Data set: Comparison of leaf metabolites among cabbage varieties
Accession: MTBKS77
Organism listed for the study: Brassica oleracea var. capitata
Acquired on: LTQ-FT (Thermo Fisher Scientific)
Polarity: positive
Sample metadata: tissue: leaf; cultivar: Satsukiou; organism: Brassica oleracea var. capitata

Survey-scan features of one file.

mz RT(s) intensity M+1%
819.417 1948 1.1e4 -
1495.790 1950 1.7e4 -
224.185 1954 1.8e4 -
241.074 1954 1.3e4 -
818.370 1954 7.7e3 -
315.093 1956 1.2e4 -
381.026 1956 6.9e3 -
540.622 1958 6.0e3 -
308.000 1962 1.9e4 -
1123.610 1962 1.0e4 -
376.021 1962 7.7e3 -
640.285 1965 7.9e3 -
611.276 1965 6.5e3 -
1020.494 1967 2.6e4 -
608.267 1969 1.4e4 -
711.495 1969 1.0e4 -
1119.766 1969 9.4e3 -
726.345 1971 1.3e4 -
728.365 1971 1.2e4 -
376.042 1973 4.9e4 -
1118.646 1973 2.5e4 -
540.927 1973 9.3e3 -
487.254 1975 3.1e4 -
377.047 1979 8.4e3 -
695.464 1981 1.1e4 -
198.185 1981 8.5e3 -
223.480 1983 8.0e3 -
469.360 1983 7.4e3 -
1124.723 1983 5.9e3 -
223.483 1985 9.8e3 -
609.236 1986 9.7e3 -
239.212 1986 7.7e3 -
315.093 1990 1.4e4 -
1123.718 1990 1.3e4 -
381.035 1992 2.7e4 -
469.348 1992 1.2e4 -
266.228 1992 9.2e3 -
249.206 1994 1.9e4 -
380.037 1994 1.7e4 -
1102.621 1994 1.1e4 -
610.273 1996 1.5e4 -
626.278 1996 8.9e3 -
611.264 1996 6.6e3 -
710.482 1998 1.0e4 -
378.017 1998 7.8e3 -
1016.499 2002 2.5e4 49
611.214 2003 8.4e3 -
495.114 2005 2.0e4 -
309.997 2005 1.9e4 -
224.185 2005 1.5e4 -
142.097 2005 9.2e3 -
308.000 2009 2.1e4 -
708.467 2009 1.1e4 -
640.286 2009 1.0e4 -
249.206 2011 1.5e4 -
142.097 2013 1.2e4 -
382.029 2015 2.3e4 -
1146.752 2015 1.3e4 -
469.367 2015 5.4e3 -
811.401 2017 2.8e4 -
812.419 2017 1.5e4 -
844.456 2017 9.4e3 -
381.035 2018 3.3e4 -
249.206 2018 1.7e4 -
727.329 2018 1.2e4 -
818.367 2018 6.6e3 -
810.955 2022 9.3e3 -
610.211 2024 1.6e4 -
378.017 2024 7.2e3 -
843.454 2026 1.6e4 -
612.289 2026 1.4e4 -
308.000 2026 1.2e4 -
545.944 2026 1.0e4 -
1101.764 2026 7.3e3 -
316.282 2028 3.1e4 -
316.278 2028 2.5e4 -
641.270 2028 1.4e4 -
223.482 2028 1.2e4 -
1124.723 2031 7.0e3 -
611.263 2033 6.2e3 -
1034.509 2035 2.8e4 67
1120.651 2035 7.1e3 -
609.316 2035 6.0e3 -
266.232 2036 4.9e4 -
308.000 2036 1.8e4 -
1123.718 2036 1.2e4 -
470.357 2038 4.2e4 -
612.208 2038 2.5e4 -
493.117 2038 1.8e4 -
469.339 2040 1.0e4 -
610.274 2042 1.8e4 -
712.490 2042 8.7e3 -
235.186 2042 7.6e3 -
551.853 2044 1.8e4 -
640.286 2044 7.5e3 -
224.185 2048 1.5e4 -
382.029 2050 2.2e4 -
308.000 2052 1.9e4 -
611.287 2054 4.8e4 -
1133.741 2054 1.5e4 -
671.465 2054 9.7e3 -
811.401 2056 2.2e4 -
1004.499 2056 1.4e4 -
239.212 2056 1.1e4 -
376.021 2056 8.1e3 -
685.450 2056 8.0e3 -
1062.542 2057 1.1e4 -
223.488 2059 1.3e4 -
249.206 2061 1.7e4 -
381.027 2061 6.1e3 -
309.997 2063 1.5e4 -
611.216 2063 8.5e3 -
657.265 2063 8.5e3 -
1121.731 2065 1.7e4 -
609.235 2067 1.1e4 -
1119.766 2069 1.1e4 -
551.852 2071 1.9e4 -
728.522 2071 1.3e4 -
601.349 2071 1.0e4 -
224.185 2071 9.6e3 -
235.185 2071 8.0e3 -
142.097 2073 1.5e4 -
726.470 2073 6.3e3 -
926.469 2074 3.1e4 -
835.533 2076 1.4e4 -
931.429 2078 1.9e4 -
315.093 2078 1.8e4 -
198.185 2078 1.1e4 -
613.211 2078 9.8e3 -
308.000 2080 1.6e4 -
833.518 2080 9.4e3 -
224.185 2082 1.7e4 -
844.457 2082 1.1e4 -
726.344 2082 8.9e3 -
1120.652 2082 8.1e3 -
540.622 2082 6.2e3 -
382.029 2088 2.5e4 -
228.195 2088 2.5e4 -
249.206 2088 2.0e4 -
1062.540 2090 1.2e4 -
540.928 2090 1.1e4 -
1124.752 2090 8.4e3 -
607.396 2090 7.3e3 -
378.018 2090 6.6e3 -
579.270 2090 5.7e3 -
380.037 2092 2.1e4 -
1102.770 2092 7.5e3 -
228.196 2093 3.2e4 -
1119.649 2093 1.9e4 -
712.500 2093 1.3e4 -
812.419 2093 1.0e4 -
223.487 2093 8.3e3 -
266.226 2093 7.5e3 -
309.997 2095 1.5e4 -
725.495 2095 1.2e4 -
610.305 2095 1.0e4 -
308.000 2097 2.2e4 -
810.954 2097 6.9e3 -
707.434 2097 6.8e3 -
726.345 2099 1.2e4 -
382.029 2101 2.6e4 -
612.289 2101 1.5e4 -
241.074 2101 1.4e4 -
324.207 2101 6.5e3 -
318.297 2102 4.5e4 -
318.293 2102 4.1e4 -
266.232 2102 4.1e4 -
318.303 2102 2.1e4 -
597.327 2102 9.4e3 -
142.097 2102 9.2e3 -
724.491 2104 2.2e4 -
308.000 2106 2.2e4 -
855.502 2106 1.2e4 -
380.022 2108 2.4e4 28
249.206 2108 1.9e4 -
1104.705 2108 1.3e4 -
728.366 2108 1.1e4 -
223.491 2108 9.4e3 -
726.325 2110 1.9e4 -
703.510 2110 1.0e4 -
852.560 2111 9.4e3 -
381.042 2111 5.9e3 -
610.274 2113 2.0e4 -
811.879 2113 9.4e3 -
381.035 2115 3.5e4 -
382.029 2115 3.0e4 -
495.114 2115 1.7e4 -
315.093 2115 1.6e4 -
609.236 2115 1.0e4 -
378.018 2115 9.6e3 -
609.316 2115 6.2e3 -
610.296 2117 1.5e4 -
726.389 2119 7.2e3 -
540.621 2119 6.5e3 -
610.260 2121 2.7e4 -
1118.764 2121 1.5e4 -
380.037 2123 1.6e4 -
469.362 2123 7.9e3 -
381.035 2125 2.8e4 -
309.997 2125 1.4e4 -
235.186 2125 6.7e3 -
727.328 2127 1.0e4 -
1142.653 2127 9.7e3 -
236.177 2127 6.7e3 -
379.034 2128 1.7e4 -
1102.620 2128 1.1e4 -
694.452 2128 9.5e3 -
540.928 2128 9.2e3 -
223.492 2130 1.1e4 -
142.097 2130 7.1e3 -
224.185 2132 1.4e4 -
143.118 2132 5.9e3 -
343.266 2134 8.0e3 -
611.263 2134 7.0e3 -
540.622 2136 8.1e3 -
235.174 2136 6.0e3 -
609.291 2138 4.8e4 -
551.351 2138 2.9e4 -
315.093 2140 1.9e4 -
378.018 2140 6.4e3 -
380.039 2142 1.7e4 -
844.457 2142 8.8e3 -
707.434 2142 7.1e3 -
710.484 2143 2.3e4 -
309.997 2143 1.6e4 -
239.212 2143 6.9e3 -
379.045 2145 1.1e4 -
726.345 2145 1.0e4 -
381.026 2145 6.5e3 -
726.470 2147 8.4e3 -
1132.738 2149 2.7e4 -
1119.767 2149 9.6e3 -
579.269 2149 8.9e3 -
308.000 2151 2.2e4 -
726.376 2151 1.2e4 -
463.131 2151 6.7e3 -
381.035 2153 3.4e4 -
677.362 2153 8.2e3 -
608.267 2155 1.3e4 -
640.286 2155 9.3e3 -
266.227 2155 8.4e3 -
223.490 2155 6.5e3 -
659.364 2157 2.3e4 -
677.344 2157 1.6e4 -
1133.742 2157 1.5e4 -
694.369 2157 1.4e4 -
612.288 2157 1.1e4 -
540.603 2157 1.0e4 -
780.553 2157 7.6e3 -
480.157 2157 7.4e3 -
597.487 2159 6.2e3 -
381.035 2160 3.7e4 -
695.464 2160 2.0e4 -
315.093 2160 1.7e4 -
545.943 2160 1.0e4 -
552.354 2160 9.8e3 -
307.994 2160 5.8e3 -
382.029 2163 2.3e4 -
376.051 2163 6.3e3 -
309.997 2164 1.8e4 -
697.480 2164 1.0e4 -
198.185 2164 1.0e4 -
1120.650 2164 8.2e3 -
559.340 2164 7.9e3 -
541.281 2166 3.2e4 -
693.448 2166 1.9e4 -
728.522 2166 1.4e4 -
685.451 2166 1.1e4 -
142.097 2166 9.1e3 -
835.534 2168 1.7e4 -
224.185 2170 1.3e4 -
1124.723 2170 9.0e3 -
607.265 2172 3.1e4 -
810.454 2172 1.1e4 -
378.018 2172 9.7e3 -
707.434 2172 6.8e3 -
671.464 2174 1.6e4 -
703.510 2176 1.0e4 -
391.284 2176 8.1e3 -
609.291 2178 4.4e4 -
610.274 2178 1.9e4 -
249.205 2180 4.6e4 -
382.029 2181 2.6e4 -
271.187 2181 1.3e4 -
1146.751 2181 9.0e3 -
381.035 2183 4.0e4 -
266.227 2183 3.1e4 -
267.235 2183 3.0e4 -
708.468 2183 2.3e4 -
223.496 2183 1.2e4 -
418.222 2185 3.7e4 -
387.170 2185 2.9e4 -
505.262 2185 2.4e4 -
387.185 2185 1.3e4 -
836.537 2185 1.1e4 -
621.353 2187 3.6e4 56
387.177 2187 3.1e4 -
271.188 2187 1.6e4 -
249.201 2187 1.5e4 -
762.175 2187 1.4e4 -
762.196 2187 1.3e4 -
469.361 2187 1.1e4 -
766.205 2188 2.7e4 -
404.212 2188 2.2e4 -
432.238 2188 2.0e4 -
294.264 2188 1.6e4 -
790.340 2188 1.6e4 -
280.248 2188 1.5e4 -
811.309 2188 1.5e4 -
995.394 2188 8.7e3 -
579.365 2190 1.5e4 -
811.904 2190 1.5e4 -
315.093 2193 2.1e4 -
504.316 2195 4.1e4 -
476.277 2195 3.4e4 -
711.496 2195 2.7e4 -
309.997 2195 2.4e4 -
253.072 2196 2.0e4 -
726.326 2198 2.7e4 -
506.176 2200 3.4e4 -
625.275 2200 2.8e4 -
449.266 2200 1.6e4 -
540.593 2200 1.4e4 -
308.000 2202 2.6e4 -
811.377 2202 2.1e4 -
712.500 2202 1.9e4 -
379.029 2203 2.1e4 -
1123.719 2205 2.5e4 -
1126.687 2206 2.0e4 -
551.853 2213 2.5e4 -
249.206 2215 2.2e4 -
382.030 2215 2.2e4 -
811.903 2215 1.2e4 -
546.278 2216 1.6e4 -
224.185 2216 1.2e4 -
726.377 2218 6.4e3 -
610.305 2220 1.0e4 -
378.049 2220 6.4e3 -
377.047 2221 1.2e4 -
810.453 2221 7.1e3 -
1146.752 2223 1.1e4 -
1102.622 2223 8.8e3 -
540.928 2223 6.7e3 -
696.467 2225 8.7e3 -
1123.751 2225 8.4e3 -
315.093 2227 1.5e4 -
573.488 2227 1.1e4 -
378.018 2227 9.5e3 -
1124.723 2227 8.2e3 -
545.944 2228 1.4e4 -
1140.583 2228 6.0e3 -
476.277 2230 2.9e4 -
554.176 2230 1.3e4 -
223.500 2230 1.1e4 -
780.555 2230 9.6e3 -
249.201 2230 6.4e3 -
711.479 2232 6.7e3 -
608.267 2234 9.3e3 -
1120.648 2234 6.3e3 -
843.454 2235 1.1e4 -
685.496 2235 9.3e3 -
381.035 2237 3.9e4 -
249.206 2237 1.9e4 -
707.433 2239 9.0e3 -
540.956 2239 5.6e3 -
309.997 2241 2.3e4 -
694.451 2241 1.1e4 -
812.420 2241 9.5e3 -
702.475 2241 8.0e3 -
382.029 2242 2.9e4 -
559.341 2242 8.6e3 -
597.487 2244 1.4e4 -
994.470 2244 1.3e4 -
540.603 2244 1.2e4 -
376.287 2244 1.1e4 -
235.186 2244 9.0e3 -
810.956 2244 8.0e3 -
308.000 2246 2.3e4 -
389.112 2246 1.1e4 -
376.021 2246 6.9e3 -
551.351 2249 2.8e4 -
1101.618 2249 1.4e4 -
847.534 2249 8.7e3 -
378.018 2249 8.5e3 -
378.049 2249 5.4e3 -
608.267 2253 1.0e4 -
1119.766 2254 1.1e4 -
249.206 2256 1.8e4 -
811.902 2258 1.3e4 -
610.306 2258 1.0e4 -
609.291 2261 4.9e4 -
834.521 2261 9.5e3 -
266.227 2261 9.0e3 -
1102.769 2261 8.5e3 -
223.495 2261 5.7e3 -
383.367 2263 1.3e4 -
726.492 2263 9.8e3 -
726.345 2263 9.4e3 -
142.097 2263 8.5e3 -
811.877 2263 7.9e3 -
